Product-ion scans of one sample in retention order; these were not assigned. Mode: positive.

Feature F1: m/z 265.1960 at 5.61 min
# m/z (Th)|abundance
67.0580|640
79.0577|402
81.0422|574
95.0612|593
103.0215|468
109.1078|631
142.0649|526
149.0264|4309
149.1050|497
152.0849|402
163.1205|430
165.1388|10000
166.1190|669
166.1399|488
166.1512|640
173.0994|812
247.2151|1185

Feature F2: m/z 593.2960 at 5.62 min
# m/z (Th)|abundance
146.9853|5438
149.0773|9652
165.0764|5090
190.1398|5264
230.1305|9124
247.0675|5090
310.0811|4913
313.0879|9124
315.1431|5966
323.1537|5966
409.1507|5090
442.2732|6843
475.0199|7196
477.2364|5264
487.9986|5090
499.8880|5618
503.7940|8421
517.0858|7545
521.1625|5966
522.3504|7719
535.2677|8073
541.4327|5792
545.3437|5792
551.2925|7196
573.2666|5966
575.2359|6320
576.3270|10000
584.8977|5264

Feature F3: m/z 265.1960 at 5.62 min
# m/z (Th)|abundance
68.0540|721
72.0834|746
75.0236|995
81.0451|1666
93.0429|970
93.0674|1144
105.0377|1493
107.0874|696
109.1069|696
121.0261|2612
121.0616|721
128.1411|1070
128.1526|1443
129.0699|970
130.1691|1666
133.9238|1268
138.1442|746
139.0743|696
145.0666|746
149.0240|10000
162.0910|721
165.1377|2288
171.0861|771
173.1384|895
184.1135|1318
184.1207|1169
229.1230|721
247.2123|1045

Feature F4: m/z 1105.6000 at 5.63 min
# m/z (Th)|abundance
163.0618|911
217.2011|741
305.0894|544
309.1162|520
321.0744|449
323.1006|503
339.1022|809
405.3475|1509
406.3596|578
423.3651|10000
424.3679|2803
441.3781|1932
442.3756|447
581.3910|2189
585.4214|765
586.4252|421
599.3943|1631
600.3906|680
617.3911|517
617.4102|506
798.4770|544
943.5344|557
959.5128|1447
959.5438|815
960.5055|591

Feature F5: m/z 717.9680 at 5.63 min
# m/z (Th)|abundance
152.1194|64
163.0582|95
213.0977|109
277.1331|115
291.1971|56
306.1708|70
314.1641|62
322.1669|62
342.1974|70
370.2238|56
409.2583|64
416.1482|82
456.2451|95
493.1498|60
573.4866|80
577.9617|62
636.8144|153
642.1769|60
651.2479|60
659.3678|101
672.3098|58
675.4093|74
677.4522|70
677.8881|70
681.9855|299
700.2528|68
714.7045|91
717.9766|10000

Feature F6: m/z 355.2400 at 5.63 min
# m/z (Th)|abundance
70.0656|10000
83.0958|1447
112.0888|6406
112.1178|1570
128.0655|1364
131.0842|1570
164.8763|2148
173.0694|2148
174.0837|1570
175.1173|1405
194.0577|1694
196.9601|2067
204.9823|1405
211.1495|1447
223.1179|1653
228.1790|2810
230.0752|2479
248.1703|2148
254.8804|1942
256.0274|1570
256.1490|1447
273.1897|1859
273.9727|1694
274.1710|4402
274.1904|4536
312.1230|2067
315.1293|1364
323.0507|1405

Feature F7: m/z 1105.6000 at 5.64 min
# m/z (Th)|abundance
145.0518|408
147.0732|542
309.1251|562
323.1020|535
405.3549|468
423.3652|10000
424.3678|2241
441.3691|944
441.3865|1270
442.3902|504
581.3884|897
587.4315|461
599.3746|780
599.3982|1875
600.4005|468
797.4722|548
1105.5913|575

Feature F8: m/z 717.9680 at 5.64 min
# m/z (Th)|abundance
96.0387|3673
309.1854|4305
383.8108|5319
389.2005|10000
397.9052|5697
405.1860|4051
416.2415|3673
442.2417|4559
470.2960|4178
471.2569|4305
495.4528|3673
501.2202|5192
553.8918|3797
563.1138|4559
570.3246|5443
605.6785|3797
612.7150|7092
619.3974|3546
627.2687|5443
638.2281|3797
644.2443|3797
647.1010|7346
675.2923|4178
700.2560|6584
710.7960|4938

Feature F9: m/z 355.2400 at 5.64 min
# m/z (Th)|abundance
70.0658|4832
85.0331|4946
100.1134|3247
112.0870|9077
112.1148|3027
120.8844|2362
135.1196|3027
146.0990|2362
152.1090|3101
158.1098|3469
161.1596|3469
182.0112|3914
201.2049|2805
203.1552|3469
210.1484|3027
213.1247|4429
235.1408|4724
236.0716|5166
257.1308|3838
269.1110|5903
274.1753|6807
274.1870|10000
285.1700|2437
311.2746|4578
323.2107|2952
338.2111|5830
338.2883|3247
355.2406|4128

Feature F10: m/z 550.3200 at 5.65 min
# m/z (Th)|abundance
133.0954|1327
154.0824|1152
184.0713|1187
241.1962|1187
284.2292|1396
363.2256|10000
408.6642|1816
410.2759|1327
430.2268|1816
455.2221|1711
482.2325|2966
485.3862|1327
489.0642|1117
492.3577|1361
509.2420|1954
514.1011|1187
515.2546|1990
533.1538|1227

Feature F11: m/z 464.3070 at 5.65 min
# m/z (Th)|abundance
96.0825|3849
112.1209|3563
114.0944|6081
114.1033|2360
148.1237|2376
169.0869|2233
196.1691|5226
210.1479|3895
216.0366|1948
219.1378|2376
228.1603|2327
235.1295|4371
259.2270|2138
268.2289|5368
268.7152|1995
319.1309|2138
324.7498|3705
333.2706|3136
333.7723|2471
351.2381|2422
351.7302|2422
372.2012|2708
382.1690|2376
390.3071|1995
447.1607|2462
447.2656|2708
456.3987|2090
464.3109|10000

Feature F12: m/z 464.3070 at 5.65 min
# m/z (Th)|abundance
70.0728|2992
112.1101|4647
114.0908|9594
114.0981|7934
193.0514|4140
196.1701|3120
199.0300|4902
200.1576|3629
207.0680|3565
210.1546|10000
212.1710|4331
233.1713|2928
235.1382|4711
268.2131|3311
276.7430|3820
292.2320|6176
307.2368|3311
322.2517|2992
326.2749|3693
333.7748|5605
341.7748|2992
368.2997|4204
378.0681|2928
396.8014|3056
439.3759|4204
446.1440|3311
446.2490|3120
447.2552|5094

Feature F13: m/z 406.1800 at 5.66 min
# m/z (Th)|abundance
96.0915|7043
99.0463|7328
112.1134|9016
114.0901|10000
115.0938|5495
126.0639|5355
129.0673|6764
148.1207|5495
150.0354|6059
185.1450|5212
199.1549|5451
201.1015|5073
232.0984|5355
253.0441|5495
274.9526|7328
275.2181|9866
288.1273|8172
288.8053|7043
289.1543|7189
320.2155|5920
320.2291|7468
321.2311|7043
336.2338|5637
337.1607|5920
347.1982|6059
366.1488|7893
388.2045|6764
389.1713|5212

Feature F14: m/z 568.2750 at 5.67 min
# m/z (Th)|abundance
121.1033|3656
125.1001|3440
133.0814|3656
162.1154|4301
179.0731|5161
186.0669|5914
190.1285|3872
207.0356|3978
265.1207|5267
283.1446|3548
312.2041|5805
330.1552|3764
339.2176|3978
368.2643|6990
369.1640|8383
379.2477|4301
390.2856|3548
402.0632|3978
419.3490|4086
427.1162|3764
460.2579|4192
469.0468|4301
487.1809|4086
507.8265|3978
511.8808|6880
523.2639|4517
532.7993|10000
552.3060|4086

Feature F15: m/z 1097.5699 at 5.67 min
# m/z (Th)|abundance
301.1100|10000
785.3004|7546
1026.0276|9812

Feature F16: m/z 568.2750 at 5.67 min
# m/z (Th)|abundance
191.1089|3799
242.2279|5444
253.1084|3926
258.0934|4305
268.1288|4177
276.2117|5065
283.1819|5065
287.0764|3544
315.1484|6331
344.0175|6077
360.2226|3799
364.2427|4177
378.1753|3671
415.1902|3671
431.1861|5698
451.2289|3671
454.1482|3544
455.2896|7976
472.2521|3671
474.3596|4177
496.2169|8988
496.3297|7722
506.2737|4050
508.2450|10000
522.1399|5444
546.7537|4379
552.2009|5189
557.1669|4050

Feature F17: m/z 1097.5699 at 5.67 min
# m/z (Th)|abundance
780.0621|8569
922.1325|10000
1092.7959|8891

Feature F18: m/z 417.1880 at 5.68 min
# m/z (Th)|abundance
89.0574|884
97.0652|493
100.0408|729
100.0486|510
100.1120|10000
111.1182|652
112.1112|842
157.0970|578
170.1679|527
174.0772|527
191.1117|502
210.1477|1674
210.1613|1591
220.1359|646
233.0875|502
238.1420|3650
238.1555|835
241.1089|697
290.1008|705
290.1151|687
298.1650|1220
305.1596|927
318.1024|1176
318.2058|663
337.2462|1587
349.1552|944
393.2128|1658
395.7026|484

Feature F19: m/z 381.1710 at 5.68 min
# m/z (Th)|abundance
83.0885|2285
100.1085|1790
112.1160|7773
125.0947|1884
127.0409|2637
149.0289|2452
152.1051|10000
152.1116|5435
164.1186|1554
170.1182|1931
189.1751|2119
194.0496|2261
210.1358|1554
210.1859|2167
212.1239|2214
214.1394|2355
215.0407|2214
225.1736|2261
249.1616|1602
252.2003|1837
282.2116|1790
289.1912|2496
292.2475|2874
299.2392|2681
335.1457|2261
354.9013|1837
363.1752|2073
364.2310|3015

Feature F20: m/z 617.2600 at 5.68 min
# m/z (Th)|abundance
165.0971|1223
188.1121|1223
192.1015|1817
228.1166|1292
261.2034|1153
345.1126|1433
368.2036|1083
381.2405|1153
413.1934|1223
414.2007|1188
425.7525|2481
429.1682|10000
459.3369|1362
467.2756|1153
470.1930|1328
495.1979|1292
495.2538|1118
518.1550|1747
522.2380|1258
536.2170|1712
542.8914|1083
575.2670|2026
576.7819|1083
595.3354|1643
599.2109|2167
599.2310|4301
600.2141|1851

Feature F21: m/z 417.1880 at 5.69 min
# m/z (Th)|abundance
89.0541|1172
89.0612|1869
100.0410|1831
100.1092|5384
100.1150|10000
111.1176|2161
112.1065|1539
179.9964|2765
210.1510|1740
220.1398|1245
238.1438|2417
239.1530|1392
257.0380|1044
261.1277|924
265.1071|1392
285.1519|1153
290.1117|1172
303.1787|1392
318.0933|1202
318.1093|2195
319.2062|971
337.2430|1918
337.2553|1745
349.1834|1923
349.1979|971
393.1989|2149
393.2130|2631
394.2217|971

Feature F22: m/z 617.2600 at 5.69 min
# m/z (Th)|abundance
112.1165|1352
207.0754|3131
218.1284|2135
258.1350|1459
263.0795|1281
264.1161|1850
279.1372|1245
322.6944|1281
367.1507|1281
371.2095|2100
397.1866|2740
429.1725|10000
430.1820|1566
504.5724|1495
523.3126|1495
574.7497|1281
579.7572|1708
595.8943|1245
598.8007|1673
599.2401|5197
600.2428|2636
609.3417|2171

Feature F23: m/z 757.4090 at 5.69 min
# m/z (Th)|abundance
89.0597|461
153.0968|364
209.1674|643
250.0868|582
256.1561|352
327.1338|631
334.1100|437
369.1458|376
380.1322|437
415.1620|437
419.1708|327
440.1579|655
507.2241|618
520.8472|473
531.6897|364
568.2615|376
579.2371|425
616.2714|461
636.8921|425
654.3553|412
704.2747|339
718.6786|376
728.3602|874
730.7283|473
739.3262|509
749.3460|376
749.3674|388
757.4041|10000

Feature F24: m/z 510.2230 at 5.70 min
# m/z (Th)|abundance
100.1096|873
125.0981|717
137.0627|1478
138.0541|811
184.1331|702
189.0724|826
207.0728|811
231.1784|702
232.0647|709
232.0764|984
243.1543|1450
277.1690|2073
277.1811|10000
278.1704|717
278.1897|1154
286.1158|1637
301.1138|1029
306.0927|795
319.1294|842
351.2210|2255
352.2144|920
412.2360|733
431.1865|1512
456.2171|702
465.2284|733
475.2455|1388
492.4030|967
493.3169|702

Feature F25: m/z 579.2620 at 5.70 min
# m/z (Th)|abundance
112.0760|10000
113.0763|2018
140.0693|7254
140.0794|1852
166.0908|3946
208.0674|1659
209.1673|1346
231.0848|2332
238.1834|5246
241.1322|1390
259.1423|2556
285.1269|6772
286.1182|1705
340.2479|1839
341.1809|6280
342.1368|1614
342.2211|1659
370.2085|1973
380.2806|5698
431.2242|1749
445.8981|2332
455.2435|1929
475.3256|1884
508.2787|1525
509.0847|2692
509.3025|1525
511.0867|1929
559.2861|1525

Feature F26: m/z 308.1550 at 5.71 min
# m/z (Th)|abundance
86.0994|3691
105.0684|2752
107.0852|8525
122.0916|3557
129.0157|3287
137.0973|4833
138.1331|3220
151.1162|4160
152.1096|3080
166.1286|2886
173.1310|3021
175.1407|2684
205.0866|3961
209.0837|3557
216.1060|5653
220.1352|5234
221.1214|2819
221.1390|5682
234.1077|3156
234.1205|4698
234.1523|4142
239.1478|2617
243.8542|3021
262.1753|10000
290.0516|2550
292.0503|2550
292.1558|2952
308.1585|3961

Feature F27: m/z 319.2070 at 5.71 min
# m/z (Th)|abundance
91.0587|716
105.0348|641
107.0915|1074
118.0581|528
123.0532|984
134.0939|537
138.0525|412
151.1209|412
159.0887|456
175.0938|510
192.1416|1647
195.1000|438
205.1318|1593
219.1504|2548
220.1394|892
220.1530|1107
237.0972|546
237.1631|10000
238.1537|537
238.1679|754
278.1295|492
287.2135|573
289.2347|468

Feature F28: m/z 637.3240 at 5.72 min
# m/z (Th)|abundance
87.0462|5733
163.0980|4399
185.1785|4798
219.1053|7595
286.1652|3999
306.0601|5733
444.0099|4131
448.2639|10000
475.6895|6001
482.1447|4534
491.6893|3999
496.1832|6800
512.7913|4399
522.7725|4399
523.3289|8130
536.2433|4399
552.2421|5198
562.4039|6532
566.9327|4399
569.2667|4666
598.7204|4267
602.3095|7067
605.3495|4934
618.4319|5198
619.1020|4666
619.2618|3999
620.2848|5066
629.8124|5198

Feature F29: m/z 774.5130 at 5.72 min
# m/z (Th)|abundance
217.1365|96
348.1270|123
409.6664|123
410.2824|194
413.9228|106
466.2055|92
475.5565|123
507.2981|126
551.3823|136
597.7331|113
614.2540|102
625.5799|181
658.1846|150
665.4548|184
671.7083|113
674.1750|96
681.7405|150
686.8307|116
705.2318|113
705.4202|119
708.3072|109
711.0109|96
722.2966|171
730.2998|96
739.1910|106
756.3575|106
771.8928|130
774.5200|10000

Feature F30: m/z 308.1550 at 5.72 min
# m/z (Th)|abundance
83.0850|3303
119.0802|4260
123.0831|3827
145.1094|3651
147.1225|4520
152.1120|3303
161.1070|3912
187.0956|4260
191.0995|7736
206.1117|3479
208.1817|4348
209.0638|3836
209.0938|4087
218.1357|3391
220.1309|10000
221.1426|6173
222.1479|5998
234.1133|9432
234.1412|3739
235.1288|4087
246.1542|3739
262.1742|5105
262.1830|8654
266.1377|3218
277.1030|4868
280.1136|3479
290.2005|4260
292.1586|7566

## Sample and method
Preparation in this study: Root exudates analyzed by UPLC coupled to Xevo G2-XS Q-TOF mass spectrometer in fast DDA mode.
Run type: pooled QC
Study: CoverCrop RootExudates LCMS/MS DDA
